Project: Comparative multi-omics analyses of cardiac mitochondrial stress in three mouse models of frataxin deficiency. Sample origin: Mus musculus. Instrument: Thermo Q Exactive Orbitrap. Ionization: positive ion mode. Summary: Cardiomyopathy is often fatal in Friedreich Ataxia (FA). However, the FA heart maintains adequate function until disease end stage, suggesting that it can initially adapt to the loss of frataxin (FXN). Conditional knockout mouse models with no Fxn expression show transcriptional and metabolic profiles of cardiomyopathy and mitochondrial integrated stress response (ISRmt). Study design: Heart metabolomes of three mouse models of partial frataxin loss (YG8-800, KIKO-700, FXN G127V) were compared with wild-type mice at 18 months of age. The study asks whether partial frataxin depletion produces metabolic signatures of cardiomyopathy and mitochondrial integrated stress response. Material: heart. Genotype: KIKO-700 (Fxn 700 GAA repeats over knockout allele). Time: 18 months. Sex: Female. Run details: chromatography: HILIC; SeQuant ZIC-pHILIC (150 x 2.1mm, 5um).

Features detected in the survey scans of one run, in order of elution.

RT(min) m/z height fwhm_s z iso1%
13.64 340.081 1.5e5 24 - -
13.64 148.004 9.6e4 8 - -
13.64 169.986 7.4e4 7 - -
13.64 458.847 2.9e4 17 - -
13.67 104.107 2.8e5 8 - -
13.67 132.073 9.7e4 4 - -
13.67 252.993 6.2e4 13 - -
13.67 260.011 6.2e4 73 - -
13.67 132.071 4.9e4 12 - -
13.67 529.987 4.3e4 53 - -
13.67 362.063 3.9e4 16 - -
13.69 508.004 2.3e5 42 1 16
13.69 218.139 2.1e5 5 - -
13.69 132.081 1.5e5 8 - -
13.69 144.102 1.5e5 34 - -
13.69 248.149 1.2e5 5 - -
13.69 241.155 1.1e5 5 - -
13.69 263.087 1.1e5 13 - -
13.69 290.098 9.4e4 18 - -
13.69 218.984 9.1e4 67 - -
13.69 146.118 7.6e4 26 - -
13.69 220.118 4.8e4 10 - -
13.69 101.107 3.5e4 60 - -
13.69 228.171 3.5e4 23 - -
13.69 215.139 3.5e4 27 - -
13.69 173.071 3.5e4 76 - -
13.69 114.070 3.3e4 74 - -
13.69 207.077 3.1e4 218 - -
13.69 285.069 2.8e4 8 - -
13.69 340.223 2.8e4 14 - -
13.69 760.221 2.7e4 43 - -
13.71 291.702 5.4e4 98 - -
13.73 288.048 8.8e4 26 - -
13.73 123.060 2.9e4 35 - -
13.73 132.085 2.7e4 16 - -
13.75 209.129 3.5e4 29 - -
13.75 571.000 2.9e4 41 - -
13.77 190.157 5.4e4 16 - -
13.77 189.149 3.2e4 19 - -
13.77 733.106 2.9e4 14 - -
13.80 298.187 2.1e5 16 1 13
13.80 657.124 1.3e5 18 1 30
13.80 637.140 7.3e4 17 - -
13.80 70.570 3.2e4 12 - -
13.80 613.107 2.9e4 14 - -
13.82 307.083 2.1e5 13 2 21
13.82 157.170 1.2e5 46 - -
13.82 205.155 1.1e5 16 - -
13.82 144.138 5.6e4 31 - -
13.82 158.165 4.2e4 21 - -
13.82 182.093 3.2e4 340 - -
13.84 738.174 7.2e4 6 - -
13.84 651.107 7.0e4 14 - -
13.84 157.097 4.3e4 356 - -
13.84 164.082 4.1e4 72 - -
13.84 139.018 4.0e4 269 - -
13.84 161.137 3.4e4 8 - -
13.84 151.050 3.1e4 321 - -
13.86 133.074 2.2e5 8 - -
13.86 636.145 2.1e5 17 - -
13.86 163.116 2.0e5 6 - -
13.86 167.049 1.6e5 46 - -
13.86 258.110 7.8e4 6 - -
13.86 148.004 7.7e4 9 - -
13.86 114.069 7.4e4 18 - -
13.86 343.165 5.1e4 9 - -
13.86 749.083 4.8e4 17 - -
13.86 180.045 4.5e4 44 - -
13.86 190.050 4.2e4 266 - -
13.86 150.078 4.1e4 350 - -
13.86 637.115 4.0e4 16 - -
13.86 735.094 4.0e4 17 - -
13.86 107.070 3.3e4 320 - -
13.86 759.223 2.9e4 248 - -
13.88 119.090 1.4e5 383 - -
13.88 249.072 7.8e4 14 - -
13.88 163.050 4.8e4 359 - -
13.88 166.052 4.4e4 21 - -
13.88 199.039 4.0e4 249 - -
13.88 113.090 2.9e4 67 - -
13.90 206.078 2.9e5 279 - -
13.90 175.144 2.3e5 18 1 9
13.90 192.050 3.1e4 12 - -
13.90 227.223 2.9e4 20 - -
13.93 208.075 4.4e4 257 - -
13.95 556.139 4.7e4 13 - -
13.95 604.105 3.4e4 12 - -
13.95 170.093 3.2e4 147 - -
13.95 133.076 2.9e4 221 - -
14.04 288.228 4.6e4 21 - -
14.04 146.104 3.6e4 68 - -
14.06 238.038 3.6e4 13 - -
14.06 382.866 2.9e4 28 - -
14.08 279.006 4.5e4 74 - -
14.08 114.062 3.3e4 224 - -
14.10 305.098 6.4e4 15 - -
14.10 259.961 5.7e4 36 - -
14.10 203.007 3.6e4 116 - -
14.10 222.001 2.9e4 65 - -
14.13 444.032 5.1e4 15 - -
14.13 297.917 5.1e4 31 - -
14.13 327.080 3.6e4 15 - -
14.15 333.169 6.5e4 41 - -
14.15 590.090 5.7e4 15 - -
14.15 122.077 3.1e4 149 - -
14.17 711.048 6.7e4 15 - -
14.17 74.119 3.5e4 9 - -
14.17 243.983 2.9e4 54 - -
14.17 114.063 2.8e4 75 - -
14.19 689.066 2.4e5 15 1 17
14.21 201.124 3.6e4 358 - -
14.21 663.143 2.8e4 8 - -
14.24 263.087 5.3e4 15 - -
14.26 164.930 1.4e5 33 - -
14.26 128.954 6.9e4 32 - -
14.33 397.103 7.3e4 16 - -
14.33 166.052 4.3e4 24 - -
14.33 335.046 3.3e4 11 - -
14.35 313.064 2.4e5 15 1 13
14.37 249.072 1.3e5 16 - -
14.42 271.054 3.2e4 12 - -
14.42 148.080 2.8e4 31 - -
14.44 336.140 3.5e4 12 - -
14.48 368.041 1.5e5 16 - -
14.48 390.023 4.2e4 13 - -
14.48 768.081 4.1e4 15 - -
14.48 270.148 3.0e4 152 - -
14.51 142.939 2.9e5 21 - -
14.51 746.099 1.6e5 17 1 26
14.51 292.942 2.8e4 15 - -
14.53 183.965 2.5e5 21 - -
14.53 262.888 1.6e5 19 - -
14.53 137.983 1.4e5 15 - -
14.53 257.933 8.4e4 17 - -
14.53 244.024 5.1e4 21 - -
14.53 316.952 4.8e4 24 - -
14.53 382.837 3.0e4 16 - -
14.53 224.992 2.9e4 23 - -
14.55 260.001 1.0e5 20 - -
14.55 252.977 8.1e4 13 - -
14.55 248.022 4.8e4 13 - -
14.57 133.028 7.9e4 15 - -
14.57 606.085 6.8e4 16 - -
14.57 479.962 6.4e4 17 - -
14.57 356.076 4.0e4 25 - -
14.57 381.995 3.2e4 27 - -
14.59 166.053 3.3e4 24 - -
14.62 355.057 1.6e5 16 - -
14.62 320.020 5.0e4 15 - -
14.64 158.621 9.9e4 17 - -
14.66 133.097 2.6e5 26 - -
14.66 284.197 2.8e4 59 - -
14.68 204.033 9.6e4 15 - -
14.68 142.086 8.0e4 54 - -
14.68 444.032 6.9e4 20 - -
14.68 116.107 4.5e4 362 - -
14.68 123.051 2.9e4 322 - -
14.71 164.921 9.8e4 25 - -
14.71 120.102 3.4e4 258 - -
14.75 262.897 5.5e4 9 - -
14.80 189.135 1.7e5 15 - -
14.84 259.961 6.9e4 56 - -
14.84 263.028 4.7e4 57 - -
14.84 203.150 4.0e4 20 - -
14.86 262.907 9.6e4 53 - -
14.86 290.207 7.6e4 22 - -
14.86 260.011 5.0e4 69 - -
14.86 195.032 4.5e4 110 - -
14.86 316.961 2.9e4 53 - -
14.86 370.052 2.8e4 83 - -
14.89 240.925 4.4e4 53 - -
14.89 297.917 4.0e4 51 - -
14.91 218.984 7.9e4 62 - -
14.91 243.983 3.5e4 68 - -
15.00 140.002 9.1e4 277 - -
15.00 123.594 4.3e4 16 - -
15.00 156.138 4.2e4 353 - -
15.02 316.052 8.1e4 23 - -
15.02 260.172 3.9e4 24 - -
15.02 297.057 3.6e4 20 - -
15.02 354.007 3.6e4 16 - -
15.02 258.980 2.8e4 23 - -
15.02 313.034 2.6e4 13 - -
15.04 236.998 2.8e5 20 1 6
15.04 356.957 4.1e4 18 - -
15.04 297.007 3.8e4 23 - -
15.04 275.025 3.1e4 22 - -
15.11 306.076 2.1e5 18 1 11
15.11 328.057 7.5e4 15 - -
15.13 247.179 4.9e4 22 - -
15.13 145.108 4.4e4 57 - -
15.13 246.168 3.1e4 23 - -
15.16 268.163 9.6e4 26 - -
15.16 246.171 3.8e4 18 - -
15.29 424.102 9.4e4 16 1 13
15.29 584.043 4.5e4 15 - -
15.31 486.064 3.2e5 16 1 18
15.31 508.046 9.9e4 16 1 18
15.31 606.024 3.0e4 16 - -
15.34 487.214 3.5e4 22 - -
15.40 159.611 6.8e4 22 - -
15.45 174.113 3.4e4 322 - -
15.52 325.161 9.3e4 20 - -
15.52 340.020 4.6e4 16 - -
15.59 107.967 2.9e4 54 - -
15.61 147.105 3.7e4 22 - -
15.65 174.124 3.1e4 26 - -
15.68 102.091 9.0e4 254 - -
15.70 99.092 4.1e4 32 - -
15.72 229.103 7.4e4 24 - -
15.72 311.036 6.2e4 27 - -
15.72 324.063 4.8e4 22 - -
15.72 413.165 4.8e4 18 - -
15.72 365.036 3.4e4 26 - -
15.72 483.006 3.0e4 28 - -
15.72 385.029 2.8e4 26 - -
15.74 234.077 1.7e5 171 - -
15.74 327.080 8.2e4 26 - -
15.74 291.113 7.8e4 23 - -
15.74 267.072 4.3e4 24 - -
15.74 329.069 4.1e4 24 - -
15.74 387.031 3.8e4 28 - -
15.74 249.103 3.7e4 23 - -
15.74 141.102 3.3e4 345 - -
15.74 267.113 3.1e4 22 - -
15.74 331.165 3.0e4 15 - -
15.74 359.164 2.9e4 13 - -
15.77 191.077 3.5e5 24 1 7
15.77 169.095 3.2e5 22 1 7
15.77 358.201 2.2e5 16 1 13
15.77 289.054 1.1e5 27 - -
15.77 148.110 7.8e4 20 - -
15.77 286.108 5.3e4 18 - -
15.77 293.218 3.3e4 13 - -
15.77 133.076 2.9e4 19 - -
15.77 610.185 2.9e4 62 - -
15.79 129.102 1.9e5 43 - -
15.79 84.081 1.4e5 35 - -
15.79 112.076 4.8e4 364 - -
15.79 251.085 4.6e4 26 - -
15.79 315.188 2.7e4 16 - -
15.81 128.071 1.9e5 130 - -
15.81 74.071 1.0e5 95 - -
15.81 158.165 5.0e4 118 - -
15.81 245.081 4.4e4 26 - -
15.81 123.092 3.7e4 341 - -
15.81 126.074 2.7e4 223 - -
15.83 147.107 7.6e4 20 - -
15.83 147.121 3.3e4 22 - -
15.83 340.190 2.8e4 12 - -
15.86 598.069 6.1e4 18 - -
15.99 142.050 3.4e4 354 - -
16.06 200.023 9.8e4 250 - -
16.06 103.131 3.1e4 320 - -
16.08 134.071 5.7e4 354 - -
16.10 183.062 4.4e4 256 - -
16.13 140.034 5.0e4 358 - -
16.22 175.110 9.6e4 19 - -
16.22 175.109 5.1e4 18 - -
16.22 185.050 3.5e4 111 - -
16.24 158.093 1.5e5 24 - -
16.24 175.127 9.0e4 24 - -
16.24 198.104 3.4e4 26 - -
16.29 127.098 2.6e5 24 - -
16.29 219.083 1.8e5 24 - -
16.29 176.117 1.8e5 26 - -
16.29 295.078 9.1e4 24 - -
16.29 317.060 8.1e4 24 - -
16.29 355.086 4.6e4 26 - -
16.29 319.119 3.5e4 23 - -
16.29 295.069 2.9e4 18 - -
16.31 386.207 4.9e4 27 - -
16.31 179.090 3.6e4 24 - -
16.31 179.082 3.0e4 340 - -
16.33 173.104 3.7e4 26 - -
16.33 314.114 2.9e4 24 - -
16.37 130.098 3.3e5 27 1 5
16.37 129.114 3.4e4 24 - -
16.37 180.102 2.9e4 324 - -
16.40 242.053 2.7e4 180 - -
16.42 147.055 5.1e4 353 - -
16.46 222.001 4.5e4 147 - -
16.49 195.123 8.2e4 359 - -
16.51 167.118 2.6e4 294 - -
16.53 184.046 3.3e4 224 - -
16.56 189.135 1.2e5 27 - -
16.67 240.925 3.0e4 98 - -
16.69 166.052 5.9e4 168 - -
16.71 154.061 4.0e4 220 - -
16.71 89.115 2.8e4 306 - -
16.74 293.989 4.4e4 98 - -
16.76 307.019 2.9e4 94 - -
16.78 275.978 5.9e4 97 - -
16.78 297.917 2.7e4 84 - -
16.81 211.097 4.5e4 289 - -
16.85 240.012 4.1e4 133 - -
16.87 351.938 3.0e4 92 - -
16.90 225.072 1.1e5 273 - -
16.90 191.082 3.0e4 344 - -
16.90 153.077 2.7e4 68 - -
16.94 155.082 7.0e4 176 - -
16.94 135.055 6.4e4 382 - -
16.96 88.076 1.6e5 375 - -
16.96 122.060 5.5e4 267 - -
16.96 133.076 3.5e4 102 - -
16.99 124.076 8.6e4 348 - -
17.06 148.039 2.7e4 289 - -
17.08 96.044 2.0e5 310 - -
17.08 126.055 2.0e5 417 - -
17.08 151.097 1.6e5 419 - -
17.08 152.071 1.6e5 355 - -
17.08 110.060 1.2e5 196 - -
17.08 150.055 1.1e5 374 - -
17.08 109.076 6.8e4 354 - -
17.08 143.118 4.8e4 378 - -
17.08 172.097 4.8e4 360 - -
17.08 177.066 4.6e4 361 - -
17.08 178.086 3.5e4 240 - -
17.08 176.071 3.2e4 240 - -
17.08 147.092 3.0e4 324 - -
17.08 114.111 2.8e4 287 - -
17.08 192.066 2.7e4 166 - -
17.10 90.091 1.6e5 376 - -
17.10 144.066 1.1e5 183 - -
17.10 168.123 7.8e4 343 - -
17.10 94.065 4.3e4 179 - -
17.10 150.091 4.0e4 351 - -
17.10 144.048 3.9e4 336 - -
17.10 220.926 3.1e4 166 - -
17.10 245.071 3.0e4 155 - -
17.12 454.870 3.8e4 88 - -
17.12 134.060 3.4e4 223 - -
17.19 298.944 8.7e4 80 - -
17.19 206.028 6.3e4 95 - -
17.22 198.001 4.3e4 102 - -
17.22 339.971 4.0e4 95 - -
17.26 149.060 7.4e4 345 - -
17.28 153.102 4.1e4 358 - -
17.28 165.102 2.9e4 354 - -
17.33 169.097 4.7e4 87 - -
17.33 154.086 3.6e4 353 - -
17.35 227.061 3.2e5 211 - -
17.35 107.967 4.1e4 55 - -
17.35 163.076 2.7e4 287 - -
17.37 116.082 4.5e4 49 - -
17.37 239.128 3.4e4 298 - -
17.42 136.076 7.4e4 315 - -
17.44 125.071 2.9e5 519 - -
17.44 124.039 2.7e5 344 - -
17.44 100.076 2.2e5 421 - -
17.44 80.050 6.3e4 381 - -
17.44 393.298 5.9e4 40 - -
17.44 374.904 4.9e4 56 - -
17.44 108.081 3.9e4 291 - -
17.44 146.019 3.5e4 40 - -
17.44 226.905 3.2e4 23 - -
17.44 260.959 2.8e4 27 - -
17.47 74.060 2.5e5 381 - -
17.47 105.042 2.3e5 166 - -
17.47 136.039 5.4e4 245 - -
17.47 138.091 3.9e4 160 - -
17.49 146.165 1.8e5 40 - -
17.49 180.160 1.4e5 367 - -
17.49 215.223 1.1e5 44 - -
17.49 203.061 1.1e5 143 - -
